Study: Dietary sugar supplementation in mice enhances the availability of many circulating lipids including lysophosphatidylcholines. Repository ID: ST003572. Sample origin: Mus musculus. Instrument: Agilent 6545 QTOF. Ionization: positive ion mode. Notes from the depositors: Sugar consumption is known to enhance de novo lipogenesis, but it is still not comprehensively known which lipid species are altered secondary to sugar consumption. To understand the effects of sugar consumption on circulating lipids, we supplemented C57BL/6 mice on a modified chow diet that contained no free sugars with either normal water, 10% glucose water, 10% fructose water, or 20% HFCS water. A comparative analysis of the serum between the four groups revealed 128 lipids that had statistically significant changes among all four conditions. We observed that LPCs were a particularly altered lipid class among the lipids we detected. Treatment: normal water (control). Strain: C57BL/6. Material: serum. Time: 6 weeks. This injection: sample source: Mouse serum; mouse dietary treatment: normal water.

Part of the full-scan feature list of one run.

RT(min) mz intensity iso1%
16.57 790.6 2.6e3 55
16.58 761.6 5.5e3 21
16.58 758.6 4.5e5 44
16.58 784.6 3.3e5 45
16.58 806.6 7.6e4 41
16.58 804.6 4.1e3 52
16.58 889.6 2.6e3 -
16.58 724.5 2.6e3 49
16.59 782.6 3.3e4 33
16.59 684.6 5.2e3 48
16.59 678.6 2.3e3 -
16.60 651.6 1.6e4 38
16.60 597.5 1.4e4 35
16.61 677.6 5.5e3 47
16.61 911.6 5.3e3 50
16.61 629.6 4.5e3 47
16.61 906.6 4.2e3 48
16.61 704.5 3.6e3 54
16.61 834.6 2.8e3 55
16.62 369.4 2.0e4 2
16.62 368.4 1.1e4 28
16.62 810.6 7.4e3 -
16.62 370.4 5.0e3 15
16.62 709.5 2.6e3 46
16.62 805.6 2.3e3 -
16.62 390.4 2.1e3 37
16.65 808.6 1.1e5 40
16.65 282.3 7.9e3 22
16.66 830.6 1.7e4 43
16.66 796.6 3.3e3 52
16.67 792.6 1.2e4 48
16.67 766.5 9.4e3 42
16.67 429.4 5.1e3 37
16.67 814.6 3.1e3 48
16.68 716.5 7.9e3 42
16.83 748.5 9.8e3 -
16.83 766.6 2.7e3 58
16.84 770.5 3.9e3 47
16.85 796.6 2.5e3 49
16.86 749.5 4.0e3 30
17.05 283.3 5.3e3 -
17.06 750.5 4.4e3 47
17.06 338.3 3.1e3 -
17.06 429.4 2.3e3 36
17.07 256.3 5.6e3 -
17.07 1194.8 4.5e3 81
17.07 280.3 3.8e3 21
17.07 282.3 3.6e4 -
17.07 772.6 2.6e4 36
17.07 784.6 8.6e3 48
17.08 768.6 1.6e4 40
17.08 758.6 1.2e4 43
17.08 742.6 2.7e3 55
17.08 284.3 2.7e3 -
17.08 782.6 2.4e3 -
17.11 810.6 4.1e3 48
17.13 834.6 5.2e5 56
17.13 856.6 4.0e4 44
17.13 794.6 9.5e3 51
17.13 731.6 2.2e3 45
17.14 385.3 2.5e3 32
17.19 734.6 8.7e3 38
17.21 724.5 3.3e3 48
17.21 656.5 4.9e3 47
17.25 661.5 5.5e3 40
17.29 761.6 1.1e4 -
17.35 761.6 3.9e4 -
17.37 850.6 2.8e3 47
17.38 760.6 1.3e5 39
17.38 782.6 2.3e4 39
17.45 832.6 4.8e4 -
17.45 792.6 2.3e3 59
17.47 900.6 3.0e3 49
17.49 832.6 5.6e4 40
17.49 550.6 2.9e3 44
17.50 848.6 3.0e3 -
17.50 810.6 3.6e5 52
17.51 1504.9 4.2e3 73
17.53 1482.9 4.8e3 78
17.54 836.6 7.9e3 46
17.55 445.4 2.4e3 35
17.57 1456.9 2.1e3 80
17.58 788.6 5.5e3 -
17.58 1478.9 2.1e3 73
17.69 786.6 5.5e5 49
17.69 808.6 8.7e4 41
17.69 809.1 4.3e3 -
17.69 877.6 3.1e3 26
17.69 682.5 2.7e3 51
17.70 824.6 4.1e3 44
17.70 893.6 3.4e3 49
17.71 876.6 5.9e3 -
17.71 687.5 2.3e3 -
17.77 768.6 5.3e3 44
17.86 605.3 9.1e4 29
17.99 834.6 2.5e3 -
17.99 812.6 9.8e3 44
18.02 776.6 7.1e3 -
18.03 764.6 2.3e3 48
18.04 663.5 5.7e3 10
18.04 664.5 2.5e3 29
18.05 776.6 1.2e4 43
18.05 658.5 2.3e3 42
18.06 798.5 4.9e3 44
18.07 650.6 2.1e3 46
18.23 778.6 6.3e3 50
18.23 800.6 2.9e3 48
18.29 639.5 8.0e3 40
18.29 634.5 2.9e3 41
18.36 624.6 6.0e3 50
18.36 537.5 4.2e3 42
18.36 559.5 3.0e3 37
18.36 638.7 3.0e3 44
18.40 752.6 4.2e3 46
18.49 788.6 2.9e3 -
18.56 811.7 2.3e3 58
18.57 788.6 8.3e3 44
18.57 754.6 3.5e3 44
18.58 689.5 3.3e3 41
18.77 730.6 2.2e3 -
18.81 701.4 4.2e3 47
18.84 1342.9 8.8e3 92
18.85 750.6 7.6e5 48
18.85 764.6 4.4e5 55
18.85 663.5 2.3e5 37
18.85 680.5 5.0e4 39
18.85 685.4 4.6e4 41
18.85 778.6 3.3e4 46
18.85 1347.9 1.6e4 86
18.85 707.5 9.0e3 44
18.85 736.5 7.3e3 46
18.85 721.5 2.1e3 74
19.03 610.5 2.6e3 43
19.04 615.5 6.3e3 34
19.14 804.6 2.8e3 -
19.15 641.5 8.5e3 42
19.15 512.4 6.0e3 34
19.16 636.6 3.5e3 38
19.32 806.6 2.7e3 52
19.44 813.7 7.0e3 47
19.44 835.7 2.4e3 67
19.49 565.6 3.9e3 47
19.49 666.7 2.9e3 51
19.49 652.7 5.1e3 46
19.51 587.6 2.8e3 42
19.61 782.6 3.0e3 47
19.70 832.7 1.1e4 -
19.75 832.7 2.3e4 44
19.76 810.7 6.4e3 57
19.79 806.7 1.0e4 44
19.80 784.7 3.4e3 55
19.82 617.5 2.6e3 39
19.99 569.4 1.7e4 36
19.99 163.1 8.0e3 16
19.99 531.5 6.4e3 38
20.00 548.5 5.0e5 37
20.00 475.4 8.1e4 26
20.00 419.4 2.7e4 25
20.00 553.5 2.3e4 32
20.00 402.4 5.8e3 30
20.00 219.2 3.6e3 20
20.00 167.1 2.1e3 -
20.22 820.7 6.7e3 -
20.23 798.7 2.2e3 56
20.25 820.7 7.3e3 52
20.38 529.5 9.3e3 31
20.66 812.7 2.7e3 48
20.66 834.7 7.9e3 51
20.77 758.2 3.7e3 71
20.78 760.2 2.1e3 51
20.82 670.6 9.7e3 42
20.82 648.6 4.8e3 48
20.83 735.7 2.7e3 54
20.87 644.6 2.4e3 43
21.10 806.6 4.8e3 51
21.11 792.6 8.0e3 52
21.27 658.6 2.9e3 46
21.36 647.5 3.8e4 38
21.49 832.2 8.6e3 77
21.49 834.2 5.7e3 49
21.62 672.6 4.8e3 50
21.64 650.6 3.5e3 47
21.64 938.7 3.4e3 -
21.64 943.7 3.4e3 62
21.64 737.8 2.2e3 56
21.67 939.7 2.5e3 33
21.73 988.7 7.2e3 65
21.73 993.7 6.1e3 61
21.91 919.7 6.8e3 62
21.91 984.8 3.3e3 69
21.92 914.7 1.2e4 66
21.93 1014.8 1.0e4 74
21.93 1019.7 5.7e3 62
21.93 888.7 3.7e3 60
21.94 964.7 7.8e3 69
21.97 969.7 4.8e3 64
22.06 906.3 3.9e3 86
22.10 945.7 5.6e4 57
22.10 967.8 6.6e3 57
22.10 961.7 4.6e3 61
